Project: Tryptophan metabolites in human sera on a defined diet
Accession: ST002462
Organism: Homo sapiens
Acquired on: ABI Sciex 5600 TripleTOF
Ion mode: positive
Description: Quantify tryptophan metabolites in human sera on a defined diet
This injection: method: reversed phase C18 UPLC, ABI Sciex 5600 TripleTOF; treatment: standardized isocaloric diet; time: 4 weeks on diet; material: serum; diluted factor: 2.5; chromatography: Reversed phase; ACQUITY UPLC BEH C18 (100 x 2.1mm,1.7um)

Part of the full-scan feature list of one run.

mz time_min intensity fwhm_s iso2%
239.115 10.20 3.2e2 44 -
313.178 10.20 2.7e2 55 -
364.254 10.20 2.7e2 14 -
371.144 10.20 2.6e2 23 -
142.979 10.20 2.4e2 21 -
171.095 10.20 2.4e2 21 -
156.981 10.20 2.4e2 16 -
267.188 10.20 2.4e2 23 -
263.156 10.20 2.4e2 41 -
167.093 10.20 2.2e2 30 -
279.124 10.20 2.1e2 46 -
193.143 10.20 2.1e2 21 -
441.264 10.20 2.0e2 23 -
348.255 10.20 1.9e2 18 -
221.141 10.20 1.9e2 16 -
94.973 10.20 1.8e2 28 -
307.188 10.20 1.8e2 34 -
234.008 10.20 1.8e2 32 -
171.014 10.20 1.4e2 25 -
351.344 10.20 1.4e2 9 -
179.124 10.20 1.4e2 44 -
256.193 10.20 1.3e2 11 -
163.091 10.20 1.3e2 7 -
161.028 10.20 1.2e2 25 -
195.140 10.20 1.1e2 18 -
107.059 10.20 9.3e1 18 -
99.052 10.20 8.9e1 14 -
133.942 10.20 8.2e1 37 -
155.017 10.20 8.0e1 41 -
91.512 10.20 7.0e1 41 -
300.178 10.24 2.7e2 28 -
199.115 10.24 1.8e2 18 -
371.359 10.24 1.8e2 18 -
228.221 10.24 1.7e2 23 -
109.075 10.24 7.8e1 55 -
291.189 10.27 2.6e2 16 -
336.164 10.27 2.3e2 9 -
301.109 10.27 2.2e2 18 -
310.273 10.27 2.0e2 51 -
293.206 10.27 1.3e2 28 -
332.253 10.27 1.3e2 16 -
102.021 10.27 7.2e1 39 -
273.200 10.35 4.5e2 23 -
169.103 10.35 2.1e2 25 -
327.117 10.35 1.7e2 28 -
345.229 10.35 1.6e2 14 -
287.221 10.35 1.3e2 21 -
125.975 10.35 1.1e2 46 -
255.187 10.39 7.4e2 21 -
129.066 10.39 5.7e2 9 -
197.137 10.39 3.4e2 18 -
276.263 10.39 3.3e2 12 -
375.276 10.39 3.2e2 16 -
223.155 10.39 2.1e2 28 -
91.061 10.39 1.6e2 69 -
293.169 10.39 1.4e2 44 -
86.067 10.39 5.5e1 34 -
180.164 10.43 6.5e2 9 -
95.093 10.43 3.8e2 11 -
220.135 10.43 3.6e2 48 -
373.264 10.43 3.3e2 16 -
128.963 10.43 3.2e2 25 -
124.097 10.43 3.2e2 25 -
253.170 10.43 3.0e2 16 -
130.062 10.43 2.6e2 46 -
191.127 10.43 2.3e2 18 -
252.163 10.43 2.3e2 11 -
259.268 10.43 2.3e2 11 -
135.129 10.43 2.2e2 12 -
308.254 10.43 2.2e2 16 -
123.091 10.43 1.9e2 12 -
339.217 10.43 1.9e2 28 -
209.175 10.43 1.7e2 55 -
378.208 10.43 1.6e2 21 -
133.113 10.43 1.5e2 14 -
384.344 10.43 1.5e2 34 -
334.240 10.43 1.4e2 11 -
166.103 10.43 1.4e2 34 -
172.993 10.43 1.2e2 25 -
87.948 10.43 1.1e2 14 -
97.072 10.43 9.9e1 28 -
105.079 10.43 9.9e1 21 -
172.117 10.43 9.8e1 23 -
130.098 10.43 9.5e1 21 -
126.068 10.43 8.8e1 23 -
100.084 10.43 8.3e1 25 -
101.948 10.43 8.0e1 14 -
180.140 10.47 4.6e2 9 -
253.218 10.47 3.8e2 9 -
151.090 10.47 3.7e2 18 -
265.172 10.47 3.5e2 9 -
173.150 10.47 1.4e2 39 -
81.076 10.47 1.2e2 37 -
353.358 10.47 1.1e2 23 -
326.272 10.47 8.0e1 18 -
225.173 10.47 7.5e1 18 -
252.184 10.50 5.1e2 11 -
309.205 10.50 2.8e2 30 -
346.298 10.50 2.3e2 16 -
230.200 10.50 1.7e2 9 -
99.958 10.50 1.5e2 23 -
131.979 10.50 1.5e2 14 -
235.122 10.50 1.2e2 71 -
137.110 10.50 1.2e2 16 -
182.981 10.50 1.1e2 37 -
377.204 10.54 4.0e2 21 -
126.975 10.54 3.7e2 18 -
53.016 10.54 3.0e2 23 -
417.296 10.54 2.8e2 18 -
97.975 10.54 1.8e2 28 -
90.514 10.54 1.6e2 23 -
163.092 10.54 1.5e2 39 -
291.190 10.54 1.4e2 14 -
104.017 10.54 1.2e2 39 -
70.996 10.54 1.1e2 92 -
170.134 10.54 8.3e1 21 -
353.291 10.58 3.7e2 28 -
236.966 10.58 2.4e2 23 -
165.106 10.58 8.3e1 16 -
80.055 10.62 4.6e2 55 -
371.362 10.62 2.0e2 23 -
317.186 10.62 1.3e2 16 -
279.190 10.66 5.5e2 12 -
321.205 10.66 5.1e2 12 -
136.075 10.66 4.4e2 25 -
191.126 10.66 3.5e2 12 -
221.143 10.66 2.7e2 14 -
140.106 10.66 2.7e2 12 -
203.164 10.66 2.6e2 23 -
141.083 10.66 2.3e2 14 -
223.192 10.66 1.8e2 21 -
381.233 10.66 1.2e2 21 -
211.192 10.66 1.2e2 16 -
218.954 10.66 9.1e1 12 -
461.333 10.70 2.9e2 14 -
261.176 10.70 2.2e2 21 -
343.245 10.70 1.9e2 16 -
355.153 10.70 1.3e2 44 -
332.259 10.73 5.8e2 21 -
366.307 10.73 3.9e2 12 -
306.240 10.73 3.4e2 18 -
471.280 10.73 1.7e2 30 -
281.204 10.73 1.0e2 18 -
261.141 10.77 2.9e2 11 -
153.105 10.81 4.2e2 11 -
107.094 10.81 4.2e2 9 -
135.093 10.81 3.4e2 9 -
143.120 10.81 2.9e2 9 -
331.248 10.85 1.9e2 21 -
338.242 10.85 1.7e2 16 -
353.236 10.85 1.6e2 16 -
281.166 10.85 1.2e2 25 -
308.252 10.89 5.9e2 11 -
203.126 10.89 2.3e2 11 -
250.202 10.89 2.2e2 16 -
293.205 10.93 2.2e2 18 -
305.193 10.93 2.0e2 74 -
267.188 10.93 1.7e2 28 -
360.255 10.93 1.5e2 11 -
182.980 10.93 8.7e1 18 -
407.335 10.96 7.1e2 14 -
369.232 10.96 6.8e2 14 -
373.264 10.96 3.7e2 16 -
329.233 10.96 3.4e2 11 -
382.269 10.96 2.5e2 14 -
367.255 10.96 1.7e2 9 -
377.203 10.96 1.7e2 16 -
195.159 10.96 1.3e2 16 -
179.125 10.96 1.2e2 37 -
101.972 10.96 1.0e2 32 -
347.299 10.96 9.5e1 18 -
203.074 10.96 9.0e1 28 -
225.171 10.96 6.5e1 21 -
279.189 11.00 4.2e2 11 -
237.135 11.00 3.4e2 7 -
342.231 11.00 3.3e2 21 -
108.090 11.00 2.6e2 44 -
220.204 11.00 2.2e2 16 -
132.077 11.00 2.0e2 12 -
261.162 11.00 1.7e2 32 -
197.138 11.00 1.6e2 18 -
200.185 11.00 1.5e2 44 -
125.997 11.00 1.5e2 18 -
214.111 11.00 1.4e2 23 -
121.112 11.00 1.3e2 11 -
251.191 11.00 1.2e2 25 -
136.124 11.00 1.1e2 48 -
110.969 11.00 8.7e1 18 -
234.008 11.00 7.6e1 18 -
158.018 11.00 6.1e1 25 -
227.151 11.04 4.0e2 23 -
319.187 11.04 3.1e2 12 -
371.358 11.04 2.5e2 37 -
427.244 11.04 2.3e2 32 -
269.218 11.04 2.0e2 9 -
209.103 11.04 1.9e2 16 -
53.847 11.04 1.1e2 55 -
140.106 11.04 1.1e2 18 -
61.011 11.04 8.8e1 37 -
337.242 11.04 8.1e1 14 -
357.229 11.08 2.8e2 28 -
190.952 11.08 2.3e2 18 -
241.279 11.08 2.3e2 64 -
195.137 11.08 2.2e2 18 -
153.142 11.08 1.9e2 12 -
251.211 11.08 1.6e2 28 -
336.168 11.08 1.5e2 41 -
193.179 11.08 1.4e2 9 -
128.981 11.08 1.3e2 16 -
371.282 11.08 1.3e2 18 -
271.221 11.08 9.8e1 18 -
158.096 11.08 8.7e1 14 -
299.267 11.12 6.9e2 14 -
383.252 11.12 6.9e2 16 -
172.151 11.12 2.9e2 28 -
55.012 11.12 2.8e2 44 -
249.175 11.12 2.2e2 14 -
67.033 11.12 1.5e2 46 -
331.305 11.12 1.3e2 41 -
170.135 11.12 1.2e2 18 -
111.090 11.12 6.5e1 32 -
217.128 11.16 5.5e2 39 -
113.972 11.16 4.2e2 25 -
136.074 11.16 3.9e2 28 -
185.134 11.16 3.3e2 23 -
124.098 11.16 3.3e2 39 -
241.136 11.16 3.2e2 14 -
210.133 11.16 3.0e2 14 -
279.125 11.16 2.8e2 39 -
395.216 11.16 2.7e2 25 -
426.300 11.16 2.7e2 14 -
103.965 11.16 2.5e2 9 -
123.092 11.16 2.2e2 21 -
109.110 11.16 2.1e2 21 -
223.194 11.16 1.9e2 23 -
140.082 11.16 1.9e2 90 -
122.975 11.16 1.6e2 32 -
110.069 11.16 1.3e2 32 -
163.127 11.16 1.2e2 34 -
373.316 11.19 5.3e2 18 -
117.945 11.19 5.1e2 37 -
345.265 11.19 4.7e2 23 -
346.274 11.19 2.0e2 18 -
353.355 11.19 1.7e2 25 -
156.981 11.19 1.5e2 32 -
465.501 11.19 1.4e2 48 -
135.129 11.19 1.3e2 32 -
274.122 11.19 1.3e2 53 -
188.073 11.19 1.2e2 28 -
222.170 11.19 1.1e2 23 -
332.258 11.23 6.9e2 14 -
332.319 11.23 4.6e2 28 -
385.353 11.23 3.8e2 9 -
367.340 11.23 3.7e2 18 -
237.174 11.23 3.5e2 18 -
271.186 11.23 3.5e2 18 -
173.096 11.23 3.5e2 34 -
186.975 11.23 3.2e2 37 -
300.176 11.23 3.0e2 25 -
365.235 11.23 3.0e2 23 -
277.173 11.23 2.9e2 16 -
219.127 11.23 2.8e2 21 -
213.134 11.23 2.5e2 21 -
344.284 11.23 2.5e2 16 -
382.264 11.23 2.4e2 34 -
265.210 11.23 2.3e2 25 -
328.282 11.23 2.2e2 14 -
268.132 11.23 2.1e2 28 -
223.157 11.23 2.0e2 14 -
351.344 11.23 2.0e2 37 -
464.336 11.23 2.0e2 7 -
270.310 11.23 1.8e2 97 -
445.171 11.23 1.8e2 28 -
366.186 11.23 1.8e2 28 -
131.979 11.23 1.7e2 11 -
183.119 11.23 1.7e2 18 -
363.119 11.23 1.7e2 18 -
200.187 11.23 1.7e2 23 -
207.195 11.23 1.6e2 18 -
197.140 11.23 1.5e2 23 -
157.981 11.23 1.3e2 32 -
157.100 11.23 1.3e2 28 -
104.018 11.23 1.2e2 32 -
225.137 11.23 9.7e1 14 -
253.134 11.23 9.7e1 23 -
258.914 11.23 8.6e1 21 -
389.296 11.27 5.5e2 25 -
213.171 11.27 4.8e2 16 -
235.157 11.27 3.3e2 14 -
275.157 11.27 3.0e2 14 -
326.270 11.27 2.9e2 9 -
236.965 11.27 1.8e2 37 -
97.975 11.27 1.5e2 34 -
221.139 11.27 1.5e2 44 -
195.157 11.27 1.4e2 18 -
129.080 11.27 9.1e1 44 -
93.077 11.27 5.7e1 28 -
335.164 11.31 7.0e2 46 -
207.160 11.31 5.8e2 12 -
229.168 11.31 4.8e2 18 -
353.236 11.31 3.9e2 23 -
209.139 11.31 3.4e2 9 -
305.192 11.31 3.3e2 44 -
269.205 11.31 2.9e2 30 -
194.136 11.31 2.6e2 39 -
208.966 11.31 2.2e2 39 -
161.148 11.31 2.1e2 23 -
363.217 11.31 1.9e2 23 -
249.141 11.31 1.4e2 18 -
335.222 11.31 1.4e2 34 -
351.218 11.31 1.3e2 30 -
395.248 11.31 1.2e2 28 -
293.208 11.31 1.2e2 41 -
186.077 11.35 6.0e2 41 -
149.038 11.35 5.4e2 39 -
366.268 11.35 4.4e2 69 -
220.136 11.35 3.4e2 44 -
56.053 11.35 3.2e2 62 -
239.116 11.35 2.8e2 39 -
253.208 11.35 2.3e2 23 -
368.344 11.35 1.2e2 28 -
100.084 11.35 1.2e2 32 -
145.968 11.35 1.2e2 41 -
219.162 11.35 1.0e2 16 -
339.218 11.35 9.9e1 25 -
98.969 11.39 6.3e2 39 -
126.973 11.39 5.3e2 44 -
239.153 11.39 4.8e2 21 -
355.305 11.39 4.6e2 32 -
375.244 11.39 4.6e2 7 -
367.209 11.39 3.9e2 21 -
114.981 11.39 3.8e2 14 -
141.973 11.39 3.6e2 11 -
155.122 11.39 3.5e2 11 -
327.117 11.39 3.2e2 14 -
493.300 11.39 2.9e2 16 -
277.249 11.39 2.9e2 11 -
315.217 11.39 2.7e2 14 -
114.101 11.39 2.7e2 44 -
97.962 11.39 2.6e2 41 -
193.142 11.39 2.5e2 39 -
409.233 11.39 2.4e2 23 -
367.312 11.39 2.3e2 21 -
390.302 11.39 2.2e2 23 -
130.062 11.39 2.2e2 16 -
129.065 11.39 1.9e2 21 -
439.280 11.39 1.8e2 14 -
147.128 11.39 1.8e2 25 -
167.123 11.39 1.7e2 37 -
270.307 11.39 1.7e2 11 -
167.053 11.39 7.0e1 28 -
348.255 11.42 6.5e2 9 -
415.284 11.42 6.3e2 16 -
416.263 11.42 3.7e2 16 -
343.248 11.42 3.1e2 18 -
287.219 11.42 8.8e1 28 -
278.279 11.46 5.3e2 21 -
411.342 11.46 4.6e2 9 -
241.207 11.46 4.5e2 14 -
392.335 11.46 4.1e2 51 -
276.263 11.46 3.8e2 16 -
205.108 11.46 3.7e2 97 -
279.263 11.46 3.4e2 30 -
187.080 11.46 2.7e2 30 -
393.342 11.46 2.5e2 53 -
384.342 11.46 2.2e2 23 -
303.267 11.46 2.2e2 21 -
355.148 11.46 2.0e2 28 -
339.304 11.46 2.0e2 18 -
170.134 11.46 1.4e2 16 -
351.221 11.46 1.3e2 37 -
379.255 11.46 1.2e2 14 -
283.149 11.46 1.0e2 16 -
113.043 11.46 1.0e2 21 -
298.204 11.46 9.3e1 18 -
367.259 11.50 2.8e2 21 -
401.298 11.50 1.8e2 11 -
359.247 11.50 1.3e2 14 -
427.282 11.54 5.0e2 16 -
387.283 11.54 3.1e2 14 -
472.194 11.54 2.5e2 9 -
419.278 11.54 2.3e2 9 -
409.198 11.54 1.4e2 9 -
270.311 11.54 1.1e2 30 -
355.215 11.58 2.7e2 14 -
311.180 11.58 1.6e2 21 -
314.183 11.58 9.5e1 23 -
411.285 11.62 7.0e2 11 -
430.301 11.62 3.8e2 14 -
433.330 11.62 3.8e2 25 -
365.245 11.62 3.6e2 16 -
292.260 11.62 3.6e2 14 -
411.370 11.62 3.6e2 7 -
477.358 11.62 3.2e2 30 -
458.255 11.62 2.8e2 14 -
239.262 11.62 1.1e2 25 -
135.129 11.62 1.1e2 12 -
97.967 11.65 1.6e2 18 -
424.200 11.65 9.4e1 32 -
212.193 11.73 5.6e2 11 -
